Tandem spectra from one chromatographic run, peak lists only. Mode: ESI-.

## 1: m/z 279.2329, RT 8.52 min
227.497;4.7
279.233;100.0

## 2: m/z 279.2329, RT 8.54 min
279.233;100.0

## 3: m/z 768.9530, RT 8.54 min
126.905;79.0
607.085;7.4
639.051;6.6
641.036;14.5
642.036;11.1
643.043;10.1
732.976;17.3
766.956;26.7
768.952;100.0

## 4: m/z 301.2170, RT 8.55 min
241.219;64.4
242.219;22.5
254.216;11.6
255.228;13.1
301.216;100.0

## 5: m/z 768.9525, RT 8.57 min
116.921;6.6
126.904;100.0
605.057;8.8
611.019;7.9
641.039;19.4
643.044;19.8
730.969;6.9
766.957;23.0
768.955;91.7

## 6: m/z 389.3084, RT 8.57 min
344.231;100.0

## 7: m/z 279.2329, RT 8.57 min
278.213;6.0
279.232;100.0

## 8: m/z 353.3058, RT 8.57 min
336.301;6.0
353.305;100.0

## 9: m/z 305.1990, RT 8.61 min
219.087;100.0
289.166;52.1
290.171;12.5
305.197;56.7

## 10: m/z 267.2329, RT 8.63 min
206.164;78.1
267.234;100.0

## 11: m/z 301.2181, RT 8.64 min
242.224;8.4
301.218;100.0

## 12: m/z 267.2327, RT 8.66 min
206.163;100.0
267.233;49.1

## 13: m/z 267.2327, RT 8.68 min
206.163;37.0
267.231;100.0

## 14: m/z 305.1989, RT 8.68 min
219.088;100.0
220.086;20.4
289.166;36.6
290.169;11.1
305.198;42.0

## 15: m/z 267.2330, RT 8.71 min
206.165;39.2
267.233;100.0

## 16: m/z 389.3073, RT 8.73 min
329.287;100.0

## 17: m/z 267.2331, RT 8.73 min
206.165;44.4
267.233;100.0

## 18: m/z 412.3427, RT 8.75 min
197.158;97.4
297.256;100.0

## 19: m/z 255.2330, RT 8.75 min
255.233;100.0

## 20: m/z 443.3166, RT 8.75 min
112.986;29.0
363.866;19.4
365.151;15.1
365.165;19.4
383.283;16.3
443.315;100.0

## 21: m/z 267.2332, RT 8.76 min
206.164;20.1
267.233;100.0

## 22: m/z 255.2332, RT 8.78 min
255.233;100.0

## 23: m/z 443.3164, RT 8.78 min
365.165;22.1
443.316;100.0

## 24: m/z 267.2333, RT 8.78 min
206.163;34.0
267.233;100.0

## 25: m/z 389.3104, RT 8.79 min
329.286;100.0

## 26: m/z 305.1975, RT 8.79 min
145.071;18.0
219.088;100.0
220.089;8.7
289.163;33.5
290.171;10.2
305.199;24.7

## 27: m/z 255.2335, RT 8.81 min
183.137;8.6
255.233;100.0

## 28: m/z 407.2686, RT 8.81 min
389.256;100.0
390.258;35.5
391.257;7.9
407.265;28.8

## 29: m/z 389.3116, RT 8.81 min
329.289;100.0

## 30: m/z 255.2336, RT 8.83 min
255.233;100.0

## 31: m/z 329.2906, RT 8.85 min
311.278;9.6
312.281;5.1
313.255;10.3
329.286;100.0

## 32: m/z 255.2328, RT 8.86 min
255.214;8.2
255.234;100.0

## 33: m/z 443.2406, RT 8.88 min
139.041;100.0

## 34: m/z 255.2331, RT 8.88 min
124.682;1.7
255.233;100.0

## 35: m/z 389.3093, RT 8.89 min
329.287;100.0

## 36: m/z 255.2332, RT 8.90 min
237.226;0.5
255.233;100.0

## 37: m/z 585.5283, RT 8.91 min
255.233;100.0
256.237;12.7
257.239;1.3

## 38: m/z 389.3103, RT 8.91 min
329.288;100.0

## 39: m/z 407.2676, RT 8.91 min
152.969;14.3
389.253;100.0
389.276;12.7
390.259;28.1
391.255;10.9
407.267;42.8

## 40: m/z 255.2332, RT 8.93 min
237.223;1.0
255.233;100.0

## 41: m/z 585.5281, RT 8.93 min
255.233;100.0
256.237;12.0

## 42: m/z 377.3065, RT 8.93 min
377.306;100.0

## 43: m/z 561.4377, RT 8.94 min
185.111;2.4
233.916;2.8
255.233;100.0
256.236;13.6
256.248;3.8
305.196;5.7
305.248;2.9

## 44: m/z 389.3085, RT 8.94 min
132.899;46.2
329.288;100.0

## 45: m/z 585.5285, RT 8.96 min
255.233;100.0
256.236;14.1

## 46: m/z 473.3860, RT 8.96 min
219.088;27.1
457.353;14.1
473.388;100.0

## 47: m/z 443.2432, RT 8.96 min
112.986;100.0
365.164;86.6

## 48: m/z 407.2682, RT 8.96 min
255.266;18.5
389.254;100.0
390.257;65.6
391.251;14.4
407.267;94.4

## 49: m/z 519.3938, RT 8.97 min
126.904;86.1
473.380;100.0
474.396;63.1

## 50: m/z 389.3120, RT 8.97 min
329.290;100.0

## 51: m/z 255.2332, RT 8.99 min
218.820;0.6
255.233;100.0

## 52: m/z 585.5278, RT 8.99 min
112.986;1.2
255.233;100.0
256.237;14.0
257.239;1.3

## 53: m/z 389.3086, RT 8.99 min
329.287;100.0

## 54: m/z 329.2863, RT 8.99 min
221.153;2.3
311.278;7.6
312.283;4.9
313.254;7.8
314.258;2.9
329.289;100.0

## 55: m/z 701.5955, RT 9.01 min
126.905;10.5
312.293;10.3
313.298;11.6
496.289;6.7
641.573;100.0
642.574;47.7
643.576;11.6

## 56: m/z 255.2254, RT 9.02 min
255.233;100.0
256.236;18.8
257.240;1.4

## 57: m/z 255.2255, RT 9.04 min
253.212;100.0

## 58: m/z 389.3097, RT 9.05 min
329.292;100.0

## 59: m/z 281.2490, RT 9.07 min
281.248;100.0
281.276;8.3

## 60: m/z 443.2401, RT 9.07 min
112.986;58.8
365.164;100.0

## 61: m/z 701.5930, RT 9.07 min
126.905;14.3
312.290;15.7
313.293;12.1
436.262;6.4
516.287;5.7
641.572;100.0
642.577;52.2
643.564;12.4
643.578;13.0

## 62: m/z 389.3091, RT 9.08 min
329.288;100.0

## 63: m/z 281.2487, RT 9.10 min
169.724;1.2
281.249;100.0

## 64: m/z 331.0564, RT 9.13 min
126.905;100.0
314.261;4.5
329.289;30.2
331.058;82.4

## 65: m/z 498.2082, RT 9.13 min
126.904;100.0
365.185;2.7
435.260;2.1

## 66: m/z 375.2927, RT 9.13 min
281.252;100.0

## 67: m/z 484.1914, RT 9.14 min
126.905;100.0
172.909;5.9

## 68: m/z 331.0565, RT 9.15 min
126.905;98.3
263.200;1.6
312.279;2.1
329.290;13.3
331.056;100.0

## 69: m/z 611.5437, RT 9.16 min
126.906;1.4
279.238;1.5
281.249;100.0
282.252;21.9
533.349;2.5

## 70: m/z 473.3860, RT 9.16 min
126.904;95.8
473.382;100.0

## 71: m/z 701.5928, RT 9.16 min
126.905;14.1
312.288;6.2
641.573;100.0
642.576;48.4
643.574;19.1
655.423;81.1
656.424;27.2
657.423;12.2
657.437;8.0

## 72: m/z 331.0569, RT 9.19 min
126.905;100.0
269.251;2.7
312.283;3.2
329.288;18.9
331.057;85.7

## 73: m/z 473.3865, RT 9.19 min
126.906;51.4
219.087;21.1
457.356;30.8
473.385;100.0

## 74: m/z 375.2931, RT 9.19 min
281.250;100.0

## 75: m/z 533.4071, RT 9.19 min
126.905;46.1
387.276;4.7
457.354;5.4
473.385;100.0
473.413;4.5
474.388;46.2
475.387;7.4

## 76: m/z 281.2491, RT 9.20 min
281.209;1.3
281.249;100.0

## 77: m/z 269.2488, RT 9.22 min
269.249;100.0

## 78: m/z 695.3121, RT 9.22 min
126.906;23.5
218.829;3.8
695.313;100.0

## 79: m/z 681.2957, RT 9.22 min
126.905;100.0
681.298;56.6

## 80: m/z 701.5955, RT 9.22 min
126.905;8.8
253.218;7.0
312.291;18.4
507.120;6.0
641.576;100.0
642.576;60.4
643.574;25.4
655.420;27.2
656.425;11.4

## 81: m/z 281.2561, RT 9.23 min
133.090;89.1
238.219;100.0

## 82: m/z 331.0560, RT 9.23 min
126.905;85.9
270.250;10.1
312.278;8.9
313.251;5.8
329.289;35.0
331.058;100.0

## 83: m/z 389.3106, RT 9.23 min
126.904;26.0
329.286;100.0

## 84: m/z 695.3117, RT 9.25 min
255.236;2.2
340.086;1.4
695.311;100.0

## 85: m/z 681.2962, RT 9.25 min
126.905;22.8
447.131;7.3
681.297;100.0

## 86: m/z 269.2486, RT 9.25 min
269.250;100.0

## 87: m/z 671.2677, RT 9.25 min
126.907;33.3
137.056;27.4
255.236;36.6
391.216;26.1
671.264;100.0

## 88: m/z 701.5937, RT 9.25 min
126.906;9.3
312.288;8.4
641.572;100.0
642.575;44.0
643.207;3.7
643.570;9.7
655.421;10.8
656.400;4.1

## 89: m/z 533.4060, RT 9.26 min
126.905;47.6
387.281;4.2
473.385;100.0
474.343;4.2
474.389;30.8
475.384;6.3

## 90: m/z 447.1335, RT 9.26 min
363.184;100.0
367.153;52.0
447.140;64.7

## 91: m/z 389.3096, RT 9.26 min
329.287;100.0
330.288;49.4

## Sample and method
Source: Asparagopsis taxiformis
MS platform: Bruker timsTOF
Preparation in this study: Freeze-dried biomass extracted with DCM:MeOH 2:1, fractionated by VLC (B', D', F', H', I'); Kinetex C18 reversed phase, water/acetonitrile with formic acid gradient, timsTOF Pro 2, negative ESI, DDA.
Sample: material: gametophyte thalli; time: Fall; sampling year: 2021; temp: 27; site: Shikmona
Dataset: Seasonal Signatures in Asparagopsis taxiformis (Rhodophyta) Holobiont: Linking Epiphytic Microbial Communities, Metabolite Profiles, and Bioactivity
